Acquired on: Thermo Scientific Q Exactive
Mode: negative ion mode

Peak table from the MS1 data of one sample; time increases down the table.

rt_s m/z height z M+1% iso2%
627 102.020 5.9e4 - - -
628 184.968 6.6e4 - - -
628 90.971 1.6e5 - - -
629 144.975 2.8e5 - - -
629 201.113 6.0e4 - - -
630 100.986 3.4e5 - - -
630 105.019 7.5e4 - - -
630 305.045 7.0e4 - - -
630 187.097 4.0e5 1 11 -
630 116.035 1.9e5 - - -
630 518.102 1.5e5 1 26 -
630 117.004 1.0e5 - - -
630 328.022 7.2e4 - - -
630 80.012 5.9e4 - - -
630 171.066 1.4e5 - - -
630 127.076 5.9e4 - - -
631 72.993 1.0e5 - - -
631 292.061 6.2e4 - - -
633 141.072 6.5e4 - - -
634 307.024 1.1e5 - - -
636 91.030 6.1e4 - - -
637 140.963 1.0e5 - - -
638 118.993 5.7e4 - - -
639 173.082 2.1e5 1 9 -
640 309.040 2.2e5 1 12 -
642 124.007 2.5e5 - - -
644 91.030 5.9e4 - - -
645 91.030 5.8e4 - - -
646 117.004 7.3e4 - - -
647 132.057 6.0e4 - - -
649 231.943 6.7e4 - - -
650 186.958 1.1e5 - - -
650 117.004 7.7e4 - - -
651 91.030 7.6e4 - - -
654 207.945 2.7e5 - - -
655 117.004 8.2e4 - - -
657 91.030 6.0e4 - - -
660 166.957 6.7e4 - - -
661 185.963 8.4e4 - - -
661 117.004 7.7e4 - - -
662 252.930 1.7e5 - - -
664 182.988 9.0e4 - - -
666 95.980 2.2e5 - - -
669 117.004 8.0e4 - - -
670 117.004 7.9e4 - - -
673 292.923 1.1e5 - - -
673 117.004 7.7e4 - - -
673 91.030 5.8e4 - - -
675 141.072 9.0e4 - - -
675 140.964 7.8e4 - - -
675 159.066 5.7e4 - - -
675 134.973 6.8e4 - - -
675 117.004 8.4e4 - - -
676 140.963 9.0e4 - - -
676 96.977 1.5e5 - - -
678 91.030 6.4e4 - - -
680 140.964 8.4e4 - - -
681 117.004 7.8e4 - - -
683 161.045 8.3e4 - - -
684 140.963 9.1e4 - - -
684 117.004 7.4e4 - - -
684 120.067 1.0e5 1 14 -
685 141.070 9.1e4 - - -
685 119.076 5.7e4 - - -
688 196.994 7.0e4 - - -
690 141.070 9.5e4 - - -
691 140.963 9.6e4 - - -
691 117.004 8.1e4 - - -
693 96.960 9.2e4 - - -
693 119.947 2.7e5 1 5 35
693 92.928 1.4e5 - - -
693 94.925 7.1e4 - - -
693 209.949 6.9e4 - - -
693 265.904 5.7e4 - - -
695 263.009 1.6e5 - - -
699 179.056 6.1e4 - - -
703 145.050 1.2e5 - - -
704 140.963 9.5e4 - - -
705 140.964 8.2e4 - - -
706 141.071 9.5e4 - - -
706 117.004 7.4e4 - - -
710 140.963 9.5e4 - - -
710 117.004 7.4e4 - - -
712 140.964 8.6e4 - - -
714 141.071 9.9e4 - - -
714 119.077 5.8e4 - - -
716 131.035 9.3e4 - - -
718 140.963 9.8e4 - - -
720 117.004 7.9e4 - - -
722 141.070 9.7e4 - - -
723 225.911 7.4e4 - - -
726 94.965 1.8e5 - - -
727 117.019 4.8e5 - - -
729 117.004 7.6e4 - - -
730 117.004 7.1e4 - - -
730 96.962 6.5e4 - - -
731 141.070 9.6e4 - - -
732 117.004 7.6e4 - - -
742 141.071 9.6e4 - - -
744 91.030 6.1e4 - - -
746 101.981 2.4e5 - - -
748 140.962 9.5e4 - - -
749 140.964 8.6e4 - - -
750 141.071 9.7e4 - - -
750 117.004 7.6e4 - - -
750 119.077 6.0e4 - - -
752 313.909 9.0e4 - - -
753 117.004 7.5e4 - - -
755 141.072 8.3e4 - - -
755 289.948 7.0e4 - - -
756 140.964 9.5e4 - - -
757 141.069 7.1e4 - - -
758 118.993 5.7e4 - - -
759 140.963 9.3e4 - - -
759 358.894 6.7e4 - - -
759 247.937 7.4e4 - - -
760 273.917 1.4e5 - - -
762 141.071 9.6e4 - - -
763 117.004 7.7e4 - - -
763 140.963 9.3e4 - - -
765 117.004 6.9e4 - - -
768 197.808 2.3e5 - - -
768 195.811 1.6e5 - - -
768 98.967 3.0e5 - - -
768 143.915 1.7e5 - - -
768 116.973 1.3e5 - - -
768 140.963 9.7e4 - - -
768 94.925 8.4e4 - - -
768 74.962 7.1e4 - - -
768 118.993 5.7e4 - - -
768 132.900 1.5e5 - - -
769 92.928 1.1e5 - - -
769 135.895 3.1e5 1 6 33
769 180.926 1.3e5 - - -
769 117.004 7.5e4 - - -
769 156.965 5.7e4 - - -
769 246.898 6.6e4 - - -
771 272.922 7.6e4 - - -
772 188.939 2.7e5 - - -
772 145.971 1.5e5 - - -
772 140.963 1.0e5 - - -
773 228.932 3.1e5 - - -
774 162.960 4.1e5 - - -
776 119.076 6.2e4 - - -
777 294.903 1.3e5 - - -
777 244.906 6.5e4 - - -
779 270.942 1.5e5 - - -
779 310.935 6.1e4 - - -
779 117.004 8.4e4 - - -
779 334.896 7.0e4 - - -
780 204.970 2.7e5 - - -
780 141.070 1.0e5 - - -
780 181.009 4.6e5 - - -
780 102.056 7.6e4 - - -
786 146.046 1.2e5 - - -
787 304.061 1.5e5 1 10 -
789 203.023 1.1e5 - - -
791 147.030 8.6e4 - - -
791 563.123 6.6e4 - - -
793 133.014 3.6e5 - - -
796 118.942 2.6e5 - - -
796 98.956 2.1e5 - - -
796 200.945 2.1e5 - - -
796 181.938 1.1e5 - - -
796 224.906 8.9e4 - - -
796 216.909 7.8e4 - - -
796 240.938 6.1e4 - - -
796 158.934 5.8e4 - - -
798 111.020 1.4e5 - - -
798 178.963 1.2e5 - - -
798 282.948 6.8e4 - - -
798 123.902 6.2e4 - - -
799 92.975 4.9e5 - - -
799 94.972 1.7e5 - - -
799 140.964 1.1e5 - - -
799 74.024 7.4e4 - - -
799 118.994 7.2e4 - - -
801 278.000 1.3e5 - - -
801 145.062 9.4e4 - - -
803 321.087 2.6e5 1 10 -
803 143.991 2.5e5 - - -
805 141.071 1.1e5 - - -
805 119.077 7.0e4 - - -
806 354.061 1.0e5 - - -
808 246.981 1.4e5 - - -
808 154.947 7.9e4 - - -
808 115.004 7.0e4 - - -
813 117.004 7.3e4 - - -
813 286.974 7.0e4 - - -
815 202.026 8.7e4 - - -
815 346.056 7.1e4 - - -
816 156.895 1.0e5 - - -
816 132.982 1.0e5 - - -
816 159.894 9.8e4 - - -
816 238.870 9.5e4 - - -
816 237.871 8.5e4 - - -
816 164.895 5.9e4 - - -
816 242.873 5.8e4 - - -
818 306.076 4.3e5 1 11 4
818 162.893 1.7e5 - - -
